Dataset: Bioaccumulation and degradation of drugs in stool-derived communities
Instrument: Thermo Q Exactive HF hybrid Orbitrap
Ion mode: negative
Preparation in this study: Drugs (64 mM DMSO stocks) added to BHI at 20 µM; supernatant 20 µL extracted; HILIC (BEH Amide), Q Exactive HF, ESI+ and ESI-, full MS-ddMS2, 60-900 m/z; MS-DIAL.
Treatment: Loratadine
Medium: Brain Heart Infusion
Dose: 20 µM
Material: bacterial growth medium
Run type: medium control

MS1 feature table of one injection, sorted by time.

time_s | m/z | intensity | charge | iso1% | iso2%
96 | 101.024 | 7.1e5 | - | - | -
96 | 241.184 | 4.8e5 | - | - | -
96 | 321.109 | 3.4e5 | - | - | -
96 | 383.144 | 2.8e5 | - | - | -
96 | 181.017 | 2.5e5 | - | - | -
96 | 347.146 | 2.2e5 | - | - | -
96 | 189.040 | 2.1e5 | - | - | -
96 | 461.087 | 1.9e5 | - | - | -
96 | 522.177 | 1.5e5 | - | - | -
96 | 621.326 | 1.4e5 | - | - | -
96 | 155.011 | 1.4e5 | - | - | -
96 | 653.352 | 1.3e5 | - | - | -
96 | 160.061 | 8.5e5 | - | - | -
96 | 113.988 | 3.8e5 | - | - | -
96 | 191.001 | 3.8e5 | - | - | -
96 | 446.215 | 3.1e5 | - | - | -
96 | 165.019 | 1.7e5 | - | - | -
96 | 500.225 | 1.7e5 | - | - | -
96 | 80.964 | 1.6e5 | - | - | -
96 | 419.150 | 1.6e5 | - | - | -
96 | 186.077 | 1.4e5 | - | - | -
97 | 325.081 | 6.7e5 | - | - | -
97 | 402.188 | 1.9e5 | - | - | -
97 | 73.029 | 1.8e5 | - | - | -
97 | 457.231 | 1.6e5 | - | - | -
97 | 437.241 | 1.6e5 | - | - | -
97 | 394.137 | 1.4e5 | - | - | -
97 | 254.089 | 7.1e5 | - | - | -
97 | 94.994 | 5.8e5 | - | - | -
97 | 614.287 | 2.0e5 | - | - | -
97 | 294.120 | 1.3e5 | - | - | -
97 | 277.096 | 9.5e5 | - | - | -
97 | 285.055 | 4.9e5 | 1 | 26 | -
97 | 222.063 | 3.7e5 | - | - | -
97 | 341.044 | 3.5e5 | - | - | -
97 | 197.042 | 3.4e5 | - | - | -
97 | 440.166 | 3.2e5 | - | - | -
97 | 279.093 | 3.1e5 | - | - | -
97 | 331.022 | 1.9e5 | - | - | -
97 | 134.483 | 1.8e5 | - | - | -
97 | 139.006 | 1.3e5 | - | - | -
97 | 403.172 | 1.3e5 | - | - | -
97 | 387.119 | 1.3e5 | - | - | -
98 | 197.129 | 1.2e6 | 1 | 12 | -
98 | 60.279 | 7.0e5 | - | - | -
98 | 60.280 | 6.8e5 | - | - | -
98 | 469.231 | 6.6e5 | 1 | 28 | -
98 | 242.116 | 5.2e5 | - | - | -
98 | 387.050 | 5.1e5 | - | - | -
98 | 268.105 | 5.0e5 | - | - | -
98 | 376.175 | 4.9e5 | - | - | -
98 | 140.035 | 3.5e5 | - | - | -
98 | 372.160 | 3.4e5 | - | - | -
98 | 505.229 | 3.4e5 | - | - | -
98 | 243.044 | 2.9e5 | - | - | -
98 | 327.078 | 2.6e5 | - | - | -
98 | 133.612 | 2.1e5 | - | - | -
98 | 527.182 | 2.1e5 | - | - | -
98 | 120.811 | 1.7e5 | - | - | -
98 | 240.071 | 1.5e5 | - | - | -
98 | 242.175 | 1.5e5 | - | - | -
98 | 224.005 | 1.5e5 | - | - | -
98 | 353.024 | 1.3e5 | - | - | -
98 | 229.156 | 1.3e5 | - | - | -
98 | 309.107 | 2.9e5 | - | - | -
98 | 374.172 | 2.9e5 | - | - | -
98 | 107.035 | 2.8e5 | - | - | -
98 | 779.294 | 2.2e5 | - | - | -
98 | 313.131 | 2.1e5 | - | - | -
98 | 141.017 | 1.5e5 | - | - | -
98 | 110.024 | 1.4e5 | - | - | -
98 | 315.028 | 1.3e5 | - | - | -
99 | 180.052 | 5.2e5 | - | - | -
99 | 170.023 | 3.7e5 | - | - | -
99 | 288.109 | 1.7e5 | - | - | -
99 | 314.136 | 1.6e5 | - | - | -
99 | 172.020 | 1.4e5 | - | - | -
99 | 208.061 | 4.8e5 | - | - | -
99 | 220.098 | 3.9e5 | - | - | -
99 | 133.022 | 3.3e5 | - | - | -
99 | 167.056 | 2.9e5 | - | - | -
99 | 358.162 | 2.4e5 | - | - | -
99 | 395.077 | 1.7e5 | - | - | -
99 | 237.007 | 2.7e5 | - | - | -
99 | 339.096 | 1.6e5 | - | - | -
99 | 536.310 | 1.5e5 | - | - | -
99 | 468.075 | 1.5e5 | - | - | -
100 | 273.109 | 2.4e5 | - | - | -
100 | 421.093 | 2.1e5 | - | - | -
100 | 285.018 | 2.1e5 | - | - | -
100 | 529.125 | 1.9e5 | - | - | -
100 | 159.046 | 1.7e5 | - | - | -
100 | 416.131 | 1.7e5 | - | - | -
100 | 121.297 | 1.6e5 | - | - | -
100 | 310.120 | 1.5e5 | - | - | -
100 | 230.078 | 1.3e5 | - | - | -
100 | 299.034 | 3.6e5 | - | - | -
100 | 381.061 | 3.3e5 | - | - | -
100 | 404.131 | 3.0e5 | - | - | -
100 | 152.035 | 2.8e5 | - | - | -
100 | 518.225 | 2.7e5 | - | - | -
100 | 494.122 | 2.4e5 | - | - | -
100 | 471.173 | 2.3e5 | - | - | -
100 | 373.089 | 2.0e5 | - | - | -
100 | 153.030 | 1.6e5 | - | - | -
100 | 117.038 | 1.5e5 | - | - | -
101 | 495.118 | 1.2e6 | 1 | 22 | -
101 | 110.024 | 9.0e5 | - | - | -
101 | 452.131 | 4.7e5 | 1 | 24 | -
101 | 379.082 | 4.4e5 | - | - | -
101 | 388.993 | 4.0e5 | - | - | -
101 | 459.174 | 3.6e5 | - | - | -
101 | 570.242 | 2.7e5 | - | - | -
101 | 389.062 | 2.4e5 | - | - | -
101 | 360.998 | 2.3e5 | - | - | -
101 | 421.068 | 1.8e5 | - | - | -
101 | 200.092 | 1.7e5 | - | - | -
101 | 92.006 | 1.5e5 | - | - | -
101 | 383.990 | 1.5e5 | - | - | -
101 | 184.958 | 1.4e5 | - | - | -
101 | 475.103 | 1.3e5 | - | - | -
101 | 313.032 | 1.3e5 | - | - | -
101 | 342.987 | 1.2e6 | 1 | 15 | -
101 | 61.987 | 8.4e5 | - | - | -
101 | 200.056 | 7.0e5 | - | - | -
101 | 60.765 | 5.5e5 | - | - | -
101 | 244.059 | 5.3e5 | - | - | -
101 | 72.266 | 4.7e5 | - | - | -
101 | 405.115 | 4.7e5 | - | - | -
101 | 311.050 | 4.1e5 | - | - | -
101 | 413.183 | 2.5e5 | - | - | -
101 | 371.071 | 2.2e5 | - | - | -
101 | 534.294 | 2.2e5 | - | - | -
101 | 432.126 | 2.2e5 | - | - | -
101 | 391.136 | 2.0e5 | - | - | -
101 | 89.263 | 1.4e5 | - | - | -
101 | 66.143 | 1.4e5 | - | - | -
102 | 379.101 | 1.1e6 | 1 | 18 | -
102 | 347.073 | 1.1e6 | 1 | 11 | -
102 | 333.094 | 8.5e5 | - | - | -
102 | 60.766 | 7.4e5 | - | - | -
102 | 260.114 | 5.1e5 | - | - | -
102 | 72.268 | 5.0e5 | - | - | -
102 | 385.089 | 4.3e5 | - | - | -
102 | 141.019 | 3.7e5 | - | - | -
102 | 92.024 | 3.6e5 | - | - | -
102 | 344.074 | 3.1e5 | - | - | -
102 | 112.963 | 3.0e5 | - | - | -
102 | 487.133 | 2.6e5 | - | - | -
102 | 234.956 | 2.4e5 | - | - | -
102 | 361.089 | 2.2e5 | - | - | -
102 | 100.003 | 1.9e5 | - | - | -
102 | 173.926 | 1.7e5 | - | - | -
102 | 182.045 | 1.3e5 | - | - | -
102 | 544.169 | 1.4e6 | 1 | 33 | -
102 | 448.158 | 8.5e5 | 1 | 30 | -
102 | 339.065 | 6.1e5 | - | - | -
102 | 136.028 | 5.8e5 | - | - | -
102 | 451.067 | 4.7e5 | - | - | -
102 | 503.200 | 3.1e5 | - | - | -
102 | 341.039 | 2.7e5 | - | - | -
102 | 504.184 | 2.5e5 | - | - | -
102 | 181.036 | 2.2e5 | - | - | -
102 | 472.104 | 2.0e5 | - | - | -
102 | 493.125 | 1.9e5 | - | - | -
102 | 244.131 | 1.9e5 | - | - | -
102 | 299.016 | 1.7e5 | - | - | -
102 | 291.083 | 1.6e5 | - | - | -
102 | 194.988 | 1.6e5 | - | - | -
102 | 517.215 | 1.5e5 | - | - | -
102 | 363.029 | 1.5e5 | - | - | -
102 | 267.010 | 1.5e5 | - | - | -
102 | 403.077 | 1.5e5 | - | - | -
102 | 518.145 | 6.5e5 | 1 | 23 | -
102 | 118.040 | 4.6e5 | - | - | -
102 | 103.003 | 3.0e5 | - | - | -
102 | 235.082 | 2.2e5 | - | - | -
102 | 302.562 | 2.2e5 | - | - | -
102 | 517.148 | 1.8e5 | - | - | -
102 | 507.141 | 1.7e5 | - | - | -
102 | 131.045 | 1.4e5 | - | - | -
103 | 322.105 | 6.8e5 | - | - | -
103 | 435.119 | 6.0e5 | - | - | -
103 | 262.039 | 4.6e5 | - | - | -
103 | 88.039 | 2.9e5 | - | - | -
103 | 349.127 | 2.7e5 | - | - | -
103 | 279.030 | 1.5e5 | - | - | -
103 | 312.191 | 1.0e6 | - | - | -
103 | 476.179 | 6.7e5 | - | - | -
103 | 244.082 | 5.6e5 | - | - | -
103 | 317.978 | 4.4e5 | - | - | -
103 | 335.111 | 3.9e5 | - | - | -
103 | 245.114 | 3.7e5 | - | - | -
103 | 488.179 | 3.3e5 | - | - | -
103 | 299.125 | 2.5e5 | - | - | -
103 | 490.194 | 2.5e5 | - | - | -
103 | 402.129 | 2.4e5 | - | - | -
103 | 370.101 | 2.2e5 | - | - | -
103 | 205.091 | 1.8e5 | - | - | -
103 | 305.023 | 1.8e5 | - | - | -
103 | 292.083 | 1.8e5 | - | - | -
103 | 249.019 | 1.7e5 | - | - | -
103 | 313.013 | 1.6e5 | - | - | -
103 | 617.230 | 1.6e5 | - | - | -
103 | 413.025 | 1.6e5 | - | - | -
103 | 281.076 | 1.4e5 | - | - | -
103 | 282.091 | 1.4e5 | - | - | -
103 | 232.932 | 1.3e5 | - | - | -
104 | 188.002 | 1.2e6 | - | - | -
104 | 191.049 | 8.8e5 | - | - | -
104 | 263.071 | 7.2e5 | - | - | -
104 | 329.135 | 6.2e5 | 1 | 19 | -
104 | 169.098 | 6.0e5 | - | - | -
104 | 567.196 | 5.0e5 | 1 | 28 | -
104 | 167.082 | 4.9e5 | - | - | -
104 | 399.152 | 4.6e5 | - | - | -
104 | 408.117 | 3.8e5 | - | - | -
104 | 412.020 | 3.5e5 | - | - | -
104 | 411.153 | 3.3e5 | - | - | -
104 | 134.019 | 3.2e5 | - | - | -
104 | 200.069 | 2.7e5 | - | - | -
104 | 358.198 | 2.2e5 | - | - | -
104 | 204.981 | 2.2e5 | - | - | -
104 | 435.149 | 1.9e5 | - | - | -
104 | 220.065 | 1.8e5 | - | - | -
104 | 188.092 | 1.6e5 | - | - | -
104 | 78.274 | 1.5e5 | - | - | -
104 | 305.067 | 1.5e5 | - | - | -
104 | 238.072 | 1.4e5 | - | - | -
104 | 317.007 | 1.4e5 | - | - | -
104 | 78.275 | 1.3e5 | - | - | -
104 | 212.069 | 1.3e5 | - | - | -
104 | 214.085 | 1.3e5 | - | - | -
104 | 111.008 | 1.3e5 | - | - | -
104 | 245.077 | 1.3e5 | - | - | -
104 | 201.088 | 6.3e5 | - | - | -
104 | 383.132 | 3.7e5 | - | - | -
104 | 305.042 | 2.5e5 | - | - | -
104 | 310.997 | 1.8e5 | - | - | -
104 | 203.997 | 1.6e5 | - | - | -
104 | 181.061 | 1.2e5 | - | - | -
105 | 281.088 | 1.0e6 | - | - | -
105 | 78.023 | 8.9e5 | - | - | -
105 | 155.082 | 7.5e5 | - | - | -
105 | 512.157 | 6.3e5 | 1 | 35 | -
105 | 350.051 | 4.6e5 | - | - | -
105 | 136.991 | 4.5e5 | - | - | -
105 | 139.051 | 3.2e5 | - | - | -
105 | 471.185 | 2.9e5 | - | - | -
105 | 113.007 | 2.8e5 | - | - | -
105 | 146.045 | 2.7e5 | - | - | -
105 | 313.649 | 2.4e5 | - | - | -
105 | 127.050 | 2.3e5 | - | - | -
105 | 413.168 | 2.2e5 | - | - | -
105 | 310.552 | 2.0e5 | - | - | -
105 | 433.134 | 1.9e5 | - | - | -
105 | 116.542 | 1.9e5 | - | - | -
105 | 328.151 | 1.8e5 | - | - | -
105 | 541.173 | 1.4e6 | 1 | 25 | -
105 | 508.216 | 1.4e6 | 1 | 27 | -
105 | 78.025 | 9.4e5 | - | - | -
105 | 298.997 | 8.6e5 | - | - | -
105 | 321.109 | 8.4e5 | - | - | -
105 | 148.043 | 7.7e5 | - | - | -
105 | 116.928 | 7.0e5 | - | - | -
105 | 458.146 | 6.8e5 | - | - | -
105 | 411.225 | 4.9e5 | - | - | -
105 | 540.176 | 4.6e5 | - | - | -
105 | 474.094 | 4.5e5 | - | - | -
105 | 267.060 | 4.5e5 | - | - | -
105 | 362.092 | 4.4e5 | - | - | -
105 | 354.106 | 4.3e5 | - | - | -
105 | 358.144 | 3.6e5 | - | - | -
105 | 364.067 | 3.0e5 | - | - | -
105 | 421.135 | 2.6e5 | - | - | -
105 | 453.072 | 2.4e5 | - | - | -
105 | 112.964 | 2.2e5 | - | - | -
105 | 201.034 | 2.1e5 | - | - | -
105 | 352.048 | 1.9e5 | - | - | -
105 | 263.104 | 1.8e5 | - | - | -
105 | 116.544 | 1.8e5 | - | - | -
105 | 425.143 | 1.8e5 | - | - | -
105 | 184.043 | 1.7e5 | - | - | -
105 | 475.159 | 1.7e5 | - | - | -
105 | 279.059 | 1.7e5 | - | - | -
105 | 132.029 | 1.6e5 | - | - | -
105 | 520.089 | 1.4e5 | - | - | -
105 | 297.055 | 1.4e5 | - | - | -
105 | 385.173 | 1.4e5 | - | - | -
105 | 107.035 | 1.4e5 | - | - | -
105 | 192.033 | 1.3e5 | - | - | -
105 | 407.018 | 1.3e5 | - | - | -
105 | 366.014 | 8.4e5 | 1 | 18 | -
105 | 526.227 | 4.0e5 | - | - | -
105 | 273.146 | 2.4e5 | - | - | -
105 | 519.185 | 1.9e5 | - | - | -
105 | 187.018 | 1.9e5 | - | - | -
105 | 247.039 | 1.9e5 | - | - | -
105 | 252.088 | 1.9e5 | - | - | -
105 | 190.072 | 1.9e5 | - | - | -
105 | 281.026 | 1.7e5 | - | - | -
105 | 349.075 | 1.6e5 | - | - | -
105 | 341.085 | 1.2e5 | - | - | -
105 | 595.285 | 1.2e5 | - | - | -
106 | 291.099 | 9.8e5 | - | - | -
106 | 202.018 | 2.0e5 | - | - | -
106 | 314.136 | 2.0e5 | - | - | -
106 | 373.123 | 1.5e5 | - | - | -
106 | 290.034 | 1.4e5 | - | - | -
106 | 134.041 | 1.4e5 | - | - | -
106 | 89.024 | 1.5e6 | - | - | -
106 | 428.143 | 2.4e5 | - | - | -
106 | 368.183 | 1.5e5 | - | - | -
107 | 61.987 | 7.7e5 | - | - | -
107 | 386.132 | 2.6e5 | - | - | -
107 | 377.120 | 9.2e5 | 1 | 15 | -
107 | 290.115 | 6.3e5 | 1 | 16 | -
107 | 94.994 | 5.8e5 | - | - | -
107 | 356.121 | 4.4e5 | - | - | -
107 | 348.178 | 3.0e5 | - | - | -
107 | 336.120 | 2.1e5 | - | - | -
107 | 405.115 | 1.7e5 | - | - | -
107 | 318.045 | 1.5e5 | - | - | -
107 | 188.933 | 1.4e5 | - | - | -
108 | 146.938 | 1.2e6 | - | - | -
108 | 328.188 | 8.2e5 | 1 | 17 | -
108 | 360.178 | 1.8e5 | - | - | -
108 | 333.094 | 1.6e5 | - | - | -
108 | 453.211 | 1.3e5 | - | - | -
108 | 319.078 | 6.4e5 | - | - | -
108 | 87.008 | 4.7e5 | - | - | -
108 | 162.042 | 4.4e5 | - | - | -
108 | 102.948 | 2.6e5 | - | - | -
108 | 338.110 | 1.8e5 | - | - | -
108 | 204.051 | 1.8e5 | - | - | -
108 | 114.019 | 1.7e5 | - | - | -
108 | 89.024 | 1.5e6 | - | - | -
108 | 250.057 | 2.9e5 | - | - | -
108 | 294.028 | 2.5e5 | - | - | -
108 | 280.068 | 2.2e5 | - | - | -
108 | 350.143 | 1.9e5 | - | - | -
108 | 327.168 | 1.3e5 | - | - | -
108 | 404.183 | 1.3e5 | - | - | -
109 | 186.113 | 8.6e5 | 1 | 12 | -
109 | 165.078 | 5.7e5 | - | - | -
109 | 309.101 | 2.4e5 | - | - | -
109 | 184.074 | 1.8e5 | - | - | -
109 | 312.167 | 1.7e5 | - | - | -
109 | 262.091 | 1.6e5 | - | - | -
109 | 282.156 | 1.5e5 | - | - | -
109 | 224.114 | 6.0e5 | - | - | -
109 | 133.022 | 2.1e5 | - | - | -
109 | 211.083 | 1.3e5 | - | - | -
110 | 241.083 | 5.2e5 | 1 | 11 | -
110 | 245.078 | 4.4e5 | 1 | 13 | -
110 | 254.125 | 2.1e5 | - | - | -
110 | 142.995 | 1.4e5 | - | - | -
110 | 143.045 | 9.7e5 | - | - | -
110 | 197.056 | 2.0e5 | - | - | -
110 | 169.061 | 1.6e5 | - | - | -
110 | 263.088 | 1.5e5 | - | - | -
111 | 184.061 | 6.4e5 | 1 | 9 | -
111 | 270.146 | 1.3e5 | - | - | -
111 | 425.241 | 1.1e6 | 1 | 21 | -
111 | 99.044 | 4.0e5 | - | - | -
111 | 313.114 | 3.7e5 | - | - | -
111 | 261.088 | 3.2e5 | - | - | -
111 | 174.933 | 2.8e5 | - | - | -
111 | 245.114 | 2.6e5 | - | - | -
111 | 298.055 | 1.6e5 | - | - | -
111 | 255.072 | 5.6e5 | - | - | -
111 | 275.039 | 3.6e5 | - | - | -
111 | 215.049 | 3.3e5 | - | - | -
111 | 154.062 | 1.5e5 | - | - | -
111 | 508.278 | 1.3e5 | - | - | -
112 | 101.024 | 7.4e5 | - | - | -
112 | 745.358 | 7.3e5 | 1 | 45 | 13
112 | 174.040 | 3.9e5 | - | - | -
112 | 200.056 | 3.3e5 | - | - | -
112 | 485.262 | 1.9e5 | - | - | -
112 | 263.058 | 1.5e5 | - | - | -
112 | 101.004 | 1.4e5 | - | - | -
112 | 494.201 | 1.3e5 | - | - | -
112 | 209.104 | 2.0e5 | - | - | -
113 | 600.251 | 1.5e6 | 1 | 33 | -
113 | 390.240 | 1.4e5 | - | - | -
113 | 229.065 | 1.3e5 | - | - | -
113 | 455.167 | 1.3e5 | - | - | -
113 | 249.055 | 1.2e5 | - | - | -
113 | 191.002 | 1.0e6 | - | - | -
113 | 265.065 | 1.3e5 | - | - | -
113 | 356.256 | 1.4e6 | 1 | 17 | -
113 | 231.044 | 9.6e5 | - | - | -
113 | 68.995 | 9.2e5 | - | - | -
113 | 426.150 | 7.0e5 | 1 | 17 | -
113 | 124.062 | 6.9e5 | - | - | -
113 | 164.057 | 6.6e5 | - | - | -
113 | 389.157 | 6.0e5 | - | - | -
113 | 389.097 | 5.8e5 | 1 | 18 | -
113 | 209.049 | 4.7e5 | - | - | -
